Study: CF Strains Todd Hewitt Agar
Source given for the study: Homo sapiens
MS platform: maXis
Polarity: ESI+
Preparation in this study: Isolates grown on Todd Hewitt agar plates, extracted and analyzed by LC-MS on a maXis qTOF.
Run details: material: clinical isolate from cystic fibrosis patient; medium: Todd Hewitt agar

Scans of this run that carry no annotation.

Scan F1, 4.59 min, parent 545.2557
473.233 370
463.208 224
383.197 999
360.167 321
300.165 570
286.150 288
264.133 234
245.108 390
229.136 655
217.114 250
201.106 866
200.124 378
173.115 473
136.064 244

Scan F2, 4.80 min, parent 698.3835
584.315 370
583.313 999
573.342 264
524.308 301
523.804 385
486.258 208
475.240 369
474.737 488
474.272 314
424.742 378
344.178 782
292.159 279
245.115 211
227.099 533

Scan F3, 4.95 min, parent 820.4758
820.483 271
776.248 131
695.649 123
641.861 135
572.353 246
473.279 999
430.267 152
360.198 284
343.185 127
342.171 135
253.113 127
244.177 154
240.081 129
231.075 152

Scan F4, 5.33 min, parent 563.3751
563.379 999
413.198 153
391.118 124
388.430 115
382.132 108
362.218 99
338.980 99
282.992 130
280.107 112
253.128 119
249.998 101
239.108 94
183.152 103
120.100 128

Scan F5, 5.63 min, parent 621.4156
621.418 999
559.976 126
559.289 137
451.460 141
447.507 152
384.948 120
315.103 124
247.158 126
156.100 128
149.016 120
140.072 130
117.091 120
111.074 119
110.083 124

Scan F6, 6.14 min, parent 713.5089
300.308 281
299.306 999
284.283 43
283.279 78
282.280 224

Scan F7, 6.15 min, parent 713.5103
300.310 175
299.306 999
283.282 58
282.279 221

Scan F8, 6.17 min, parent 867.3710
455.172 132
454.171 402
453.167 999
437.190 49

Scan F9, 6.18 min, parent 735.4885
604.701 63
492.734 76
439.196 118
438.198 398
437.193 999
362.264 63
335.112 65
323.305 97
315.251 66
240.139 67
211.069 81
192.965 72
166.978 60
97.067 69

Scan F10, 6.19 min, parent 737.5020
737.508 710
665.061 86
641.179 72
439.194 68
438.195 216
437.190 999
423.084 81
378.991 71
323.304 99
292.212 86
186.009 67
177.872 74
147.110 76
103.122 80

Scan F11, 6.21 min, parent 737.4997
737.502 999
553.011 93
507.063 126
463.090 103
452.490 96
439.215 98
438.195 152
437.194 547
412.055 129
361.166 109
325.327 113
323.349 93
277.140 109
215.820 94

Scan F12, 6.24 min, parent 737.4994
737.504 999
655.035 82
438.239 86
437.195 129
437.087 86
396.238 79
240.160 86
230.114 95
179.141 85
176.134 85
174.878 92
133.095 90
115.955 100
86.096 85

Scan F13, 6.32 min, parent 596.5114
486.976 100
346.073 96
332.062 110
325.322 655
321.921 98
309.291 128
308.295 142
281.019 98
273.207 349
272.243 92
272.200 999
270.234 93
131.005 101
125.134 93

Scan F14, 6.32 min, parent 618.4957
467.189 135
458.882 135
457.977 132
421.262 155
404.992 157
351.292 144
348.304 402
347.304 999
341.929 164
325.326 159
298.966 184
294.186 395
148.953 139
131.001 130

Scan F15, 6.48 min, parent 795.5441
795.547 999
705.313 85
661.162 85
618.131 90
614.080 125
563.076 93
542.549 97
518.204 82
484.287 85
481.590 87
359.220 100
202.112 106
197.124 84
164.932 107

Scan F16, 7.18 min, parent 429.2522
371.157 180
355.210 305
339.365 161
338.253 142
338.206 383
337.206 999
335.167 291
321.187 227
197.962 161
149.011 151
139.111 151
132.122 151
121.084 151
86.100 142

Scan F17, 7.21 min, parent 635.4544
486.193 113
479.972 111
379.986 100
356.222 191
355.217 505
338.207 527
337.204 999
336.229 92
320.243 121
320.197 110
319.195 203
318.730 92
186.126 91
176.068 105

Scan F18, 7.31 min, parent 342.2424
342.237 562
240.138 143
226.130 151
202.089 245
200.105 135
188.099 143
186.090 235
175.064 229
173.082 388
172.078 341
168.084 141
160.074 405
159.068 999
101.079 129

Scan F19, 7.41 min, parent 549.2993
549.302 93
410.221 98
380.175 230
379.242 101
379.171 999
319.225 119
254.160 123
234.117 231
233.151 108
233.111 110
232.051 98
222.225 93
215.104 138
104.995 326

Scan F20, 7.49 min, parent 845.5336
553.470 82
551.307 103
550.397 102
550.308 310
549.365 116
549.296 999
527.320 83
468.066 83
455.301 92
449.865 90
382.793 86
379.174 416
357.216 113
319.227 84

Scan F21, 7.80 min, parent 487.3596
487.361 999
472.299 68
369.157 75
360.889 70
339.065 71
321.997 63
313.225 88
312.860 63
290.967 94
232.118 70
177.062 76
156.915 84
113.069 74
61.064 83

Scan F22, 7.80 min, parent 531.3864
531.390 999
402.875 91
391.151 91
376.997 93
343.125 101
338.948 119
263.167 115
246.977 79
180.143 86
161.129 77
157.022 110
137.135 112
135.114 131
133.112 87

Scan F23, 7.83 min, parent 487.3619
487.360 999
485.321 67
458.704 87
397.166 68
363.924 84
357.149 71
355.205 81
343.227 76
318.209 67
299.868 80
296.805 91
228.940 68
166.075 83
101.063 83

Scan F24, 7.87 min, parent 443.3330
443.334 999
414.403 150
386.185 102
385.275 110
371.243 98
272.707 110
254.182 104
184.130 164
176.068 102
135.003 92
132.992 104
124.941 138
123.079 136
95.085 92

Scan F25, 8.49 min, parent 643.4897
641.186 77
421.055 73
371.150 88
356.206 92
347.963 77
338.191 73
336.231 75
334.245 228
333.238 999
310.000 101
309.129 74
258.829 106
105.028 84
89.062 92

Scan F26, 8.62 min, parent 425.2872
425.288 999
327.281 124
301.115 81
286.848 90
284.097 77
246.964 118
234.130 81
204.121 81
189.031 88
179.099 70
117.093 85
98.986 94
96.922 82
84.081 85

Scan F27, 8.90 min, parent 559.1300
559.128 999
557.380 192
491.661 144
358.836 148
358.076 126
356.068 130
225.057 195
223.064 126
210.114 144
199.167 137
197.118 146
156.950 148
144.073 150
118.082 130

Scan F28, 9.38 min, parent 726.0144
687.440 240
686.514 72
686.438 512
685.435 999
608.380 61
605.684 61
551.496 87
537.471 57
302.214 78
291.219 57
233.169 94
175.130 57
117.091 164
112.132 59

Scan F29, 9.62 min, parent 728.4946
728.500 96
726.481 63
688.440 79
687.447 284
686.437 508
685.550 80
685.436 999
591.538 193
516.828 66
280.230 69
209.089 60
177.914 66
153.089 59
107.051 69

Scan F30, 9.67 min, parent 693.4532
693.454 999
691.518 142
691.435 146
551.499 122
523.468 120
505.347 242
483.372 112
294.176 118
244.173 112
229.045 137
227.135 118
211.092 204
190.899 176
189.115 122

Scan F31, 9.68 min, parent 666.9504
664.474 422
663.458 618
607.387 649
341.191 417
287.690 530
237.148 453
205.104 386
203.127 427
201.129 458
200.126 999
175.132 566
117.093 417
108.084 391
87.046 407

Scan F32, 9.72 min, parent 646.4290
646.432 999
644.404 178
638.218 144
587.408 230
586.417 186
474.281 160
423.173 133
414.267 125
362.139 133
223.096 135
216.103 142
185.062 133
175.125 142
169.096 152

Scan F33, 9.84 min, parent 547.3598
545.332 262
414.271 247
413.262 891
377.012 146
336.230 149
238.190 156
189.020 170
182.891 235
157.109 142
157.082 999
128.064 151
123.114 146
111.903 154
65.016 137

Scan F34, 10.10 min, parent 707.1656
707.169 999
705.521 156
646.936 122
611.343 116
542.992 111
537.476 118
358.065 147
356.074 144
355.068 176
343.017 144
303.084 135
285.009 113
178.060 124
119.082 118

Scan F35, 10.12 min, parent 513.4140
513.414 999
511.910 76
476.456 66
436.898 67
379.836 65
289.181 72
283.272 87
274.289 65
263.135 57
256.302 76
229.232 58
155.085 72
120.988 66
115.033 65

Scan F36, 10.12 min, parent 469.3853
469.386 999
467.413 57
466.349 61
425.332 52
394.962 57
355.076 95
353.353 54
300.212 59
284.808 53
257.238 61
193.090 49
184.883 96
175.038 57
80.949 55

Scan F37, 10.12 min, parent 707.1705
707.171 999
704.411 120
663.469 130
607.401 128
551.319 126
495.277 138
357.065 244
224.060 195
201.130 118
193.120 122
185.129 118
185.089 142
151.150 138
80.945 124

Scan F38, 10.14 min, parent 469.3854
469.385 999
433.149 49
427.372 51
421.756 51
343.140 47
329.026 52
301.183 44
207.051 57
198.966 58
184.887 46
184.170 57
172.113 46
132.990 47
102.043 46

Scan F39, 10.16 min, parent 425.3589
425.359 999
343.165 61
290.021 75
278.343 72
243.853 103
230.078 107
222.975 60
193.092 79
184.886 90
176.057 78
149.133 84
138.961 70
137.134 88
97.076 94

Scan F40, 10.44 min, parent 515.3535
515.356 999
513.418 188
411.263 139
408.782 137
349.206 137
309.885 134
274.296 176
256.299 134
184.887 142
180.053 144
176.066 149
132.098 159
102.089 154
101.063 144

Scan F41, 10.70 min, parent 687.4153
687.418 999
685.600 135
685.435 303
549.474 175
521.017 135
444.048 159
435.108 153
394.258 146
286.986 130
240.966 137
184.983 137
162.051 144
150.981 137
107.968 170

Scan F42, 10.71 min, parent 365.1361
363.168 758
349.365 672
349.310 879
331.334 999
255.227 879
234.231 723
228.230 896
196.104 982
185.890 896
184.890 672
183.181 844
162.051 603
156.134 758
124.073 775

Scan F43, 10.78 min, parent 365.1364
184.883 537
184.173 637
183.188 949
183.101 549
178.902 325
162.054 762
158.153 912
149.135 999
141.090 674
134.095 537
121.100 562
95.033 524

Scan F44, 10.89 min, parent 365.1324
363.332 602
317.244 824
310.094 793
309.125 476
295.904 809
270.139 824
183.182 919
162.050 999
161.015 428
158.967 967
136.144 745
134.095 777
133.065 682
121.102 571

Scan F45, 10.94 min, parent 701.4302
701.432 999
699.478 130
645.021 97
622.432 91
534.158 109
505.337 93
438.153 99
423.266 94
226.960 88
197.121 105
173.121 96
158.957 88
109.105 88
87.047 94

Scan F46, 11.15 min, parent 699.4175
699.416 999
583.495 117
464.971 122
418.249 117
329.243 162
276.953 117
264.986 132
258.023 124
197.133 126
176.066 179
173.166 120
139.961 126
101.095 115
87.048 149

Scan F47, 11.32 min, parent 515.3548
515.352 999
513.409 147
513.362 199
415.090 132
375.203 147
314.167 147
284.264 248
186.891 145
184.891 134
176.064 214
150.090 137
140.960 181
107.965 170
90.982 157

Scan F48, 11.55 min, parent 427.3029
427.305 999
425.279 147
394.761 127
371.154 106
330.200 122
308.026 115
297.223 118
243.125 108
226.950 104
190.906 103
163.892 133
90.980 104
80.951 207
50.997 115

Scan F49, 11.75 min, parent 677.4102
677.413 999
675.556 143
509.344 133
447.388 119
429.288 131
270.979 119
243.945 128
242.287 126
208.896 140
168.088 140
162.070 136
162.050 131
132.988 181
90.975 136

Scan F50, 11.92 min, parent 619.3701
619.367 999
617.485 137
616.611 276
573.349 189
461.983 137
357.144 155
329.237 155
313.179 171
255.233 150
237.112 135
235.974 130
216.919 177
176.940 164
133.086 242

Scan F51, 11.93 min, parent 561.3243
561.326 853
559.518 999
559.460 203
559.382 406
559.266 163
457.271 173
426.830 166
424.914 168
287.980 161
255.151 163
176.060 208
175.035 272
158.963 277
135.004 161

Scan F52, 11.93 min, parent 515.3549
515.349 999
513.404 211
471.375 124
471.316 183
469.323 199
312.051 133
252.872 172
239.106 128
211.055 140
184.890 133
175.035 144
158.963 298
107.970 133
90.974 133

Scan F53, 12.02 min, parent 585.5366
585.535 999
568.707 155
559.862 239
559.373 233
542.853 171
515.319 160
457.328 166
378.835 209
320.844 236
281.291 204
227.110 163
177.065 166
176.064 402
148.031 171

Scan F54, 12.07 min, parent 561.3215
561.323 999
559.608 150
559.513 615
559.434 159
559.377 590
558.243 162
515.308 195
327.334 200
308.294 213
232.978 155
218.925 234
175.032 148
158.964 162
90.976 229

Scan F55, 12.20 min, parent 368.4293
368.430 999
358.837 83
339.347 54
325.348 52
325.319 62
324.325 130
301.215 52
298.145 94
226.172 56
219.142 69
210.206 83
203.105 61
183.187 67
162.057 90

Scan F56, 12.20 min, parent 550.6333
550.633 999
508.472 131
430.382 101
416.252 94
371.157 86
365.226 86
329.192 82
298.351 160
244.848 88
178.030 86
176.066 168
158.963 94
132.992 88
82.947 89

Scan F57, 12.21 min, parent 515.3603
515.357 999
513.415 173
471.342 169
471.286 158
411.270 232
184.893 276
176.989 149
176.069 153
175.953 188
175.037 184
166.097 153
137.017 164
90.981 232
64.978 162

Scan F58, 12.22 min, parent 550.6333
550.635 999
533.278 121
529.021 127
482.267 150
346.867 119
313.182 135
298.028 115
296.298 137
242.844 121
210.111 127
195.950 139
158.963 135
90.981 131
80.948 115

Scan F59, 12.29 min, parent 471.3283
471.327 999
469.384 162
425.288 117
373.194 122
282.973 142
237.075 113
215.123 113
188.111 151
184.892 124
182.024 115
140.072 124
135.004 156
116.052 129
80.949 117

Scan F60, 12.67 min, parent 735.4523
735.452 999
690.494 147
671.049 168
659.732 187
370.239 179
312.958 163
312.037 141
255.180 157
227.094 149
226.953 554
192.041 141
184.981 168
176.064 168
158.962 144

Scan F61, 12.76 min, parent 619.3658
619.362 999
617.446 157
617.407 120
616.583 131
610.665 122
573.363 120
427.068 146
371.172 124
218.995 139
218.933 148
187.112 126
172.058 126
135.008 131
87.046 120

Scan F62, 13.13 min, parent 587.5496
587.549 999
585.530 127
531.188 110
460.341 127
459.333 99
392.104 101
319.875 115
255.946 133
226.953 181
216.928 255
192.025 112
176.069 197
169.042 103
158.962 181

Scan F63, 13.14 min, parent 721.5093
685.554 58
685.436 999
674.594 53
663.455 105
551.332 140
439.963 58
433.093 54
379.911 81
312.838 53
309.900 52
298.023 89
226.953 172
195.006 50
157.105 52

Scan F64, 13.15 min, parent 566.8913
501.156 119
399.242 108
312.325 187
310.317 108
309.326 110
283.287 131
282.278 136
281.327 115
227.960 146
226.952 999
158.966 422
150.089 110
90.977 250
62.030 132

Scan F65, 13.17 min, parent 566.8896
564.618 147
564.279 97
346.781 81
311.305 166
298.029 95
294.862 100
250.895 104
226.953 999
218.889 86
184.881 91
158.966 436
116.865 91
90.975 146
89.062 116

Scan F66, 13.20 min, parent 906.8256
770.846 162
663.458 211
634.884 152
567.025 148
566.887 343
499.911 248
498.898 235
431.923 152
430.911 999
362.927 589
243.285 199
242.288 337
226.952 554
158.960 221
